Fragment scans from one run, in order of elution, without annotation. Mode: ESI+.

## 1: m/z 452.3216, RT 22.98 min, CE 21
89.9818;59.2
110.9191;66.4
140.0112;73.0
276.2892;66.6
318.0330;71.4
452.3192;100.0

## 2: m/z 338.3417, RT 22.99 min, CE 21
80.9844;9.0
172.0419;9.4
265.9520;9.2
292.8143;9.8
338.3412;100.0

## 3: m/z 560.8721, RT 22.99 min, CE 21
81.9117;11.8
91.8779;13.7
120.0067;13.9
128.1414;13.0
202.0777;100.0
203.0850;20.1
207.2581;15.1
320.7918;15.3
390.0561;13.2
499.6729;14.7
540.8822;13.5
547.5278;14.4

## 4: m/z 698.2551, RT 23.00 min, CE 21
109.9647;18.5
170.8359;16.5
221.0845;43.5
239.0945;19.6
295.1043;28.7
299.0620;17.4
369.1221;30.4
412.0408;15.3
441.4061;15.6
522.4031;16.5
589.5997;18.5
621.6237;19.7
698.2559;100.0

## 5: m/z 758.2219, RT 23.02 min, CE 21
149.0447;6.1
167.0555;6.1
172.9642;2.6
184.0735;2.8
203.0827;2.3
215.9624;2.9
221.0844;8.3
225.0430;7.4
239.0951;6.9
252.0469;2.8
281.0507;15.6
299.0618;36.9
341.0180;6.9
344.9757;4.4
355.0695;12.8
359.0283;14.6
415.0350;14.5
429.0886;12.1
503.1076;11.3
594.3763;2.8
758.2213;100.0

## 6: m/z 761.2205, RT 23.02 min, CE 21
87.9641;6.5
184.0735;26.9
216.0311;7.0
217.2773;7.2
221.0842;7.8
249.0968;7.4
299.0620;11.1
301.0599;8.1
360.0282;7.8
470.8259;7.1
716.4898;6.8
761.2186;100.0

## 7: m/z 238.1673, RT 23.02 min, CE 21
113.0838;5.8
131.0857;9.8
132.0889;14.9
238.1673;100.0

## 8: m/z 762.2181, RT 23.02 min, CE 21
83.0211;19.5
148.9088;14.9
153.9017;18.3
156.9056;14.8
184.0728;34.0
248.0410;15.5
299.0650;20.0
762.2230;100.0

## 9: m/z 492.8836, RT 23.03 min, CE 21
95.1214;6.4
102.1276;100.0
146.0839;6.0
158.9642;12.8
202.0774;50.6
245.7698;7.3
356.9090;8.6
407.7897;7.3

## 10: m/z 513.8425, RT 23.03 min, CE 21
58.0161;95.7
113.0654;96.8
115.9464;95.5
438.8675;91.1
457.8816;100.0

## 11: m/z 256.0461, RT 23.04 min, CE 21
112.0764;5.3
194.0092;74.6
228.2152;5.2
256.0459;100.0

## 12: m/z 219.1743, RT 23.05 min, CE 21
125.0478;6.3
132.8728;4.9
166.1949;5.4
203.0850;32.3
219.1744;100.0

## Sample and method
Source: Homo sapiens; human cytomegalovirus
MS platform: Thermo Orbitrap Exploris 240
Sample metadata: material: cultured primary fibroblast cells; treatment: HCMV infection with vehicle (water); time: 72 hours post infection; strain: primary human foreskin fibroblasts (HFF); method: positive mode, reversed phase C18; sample source: Primary human fibroblast cells (HFF)
Data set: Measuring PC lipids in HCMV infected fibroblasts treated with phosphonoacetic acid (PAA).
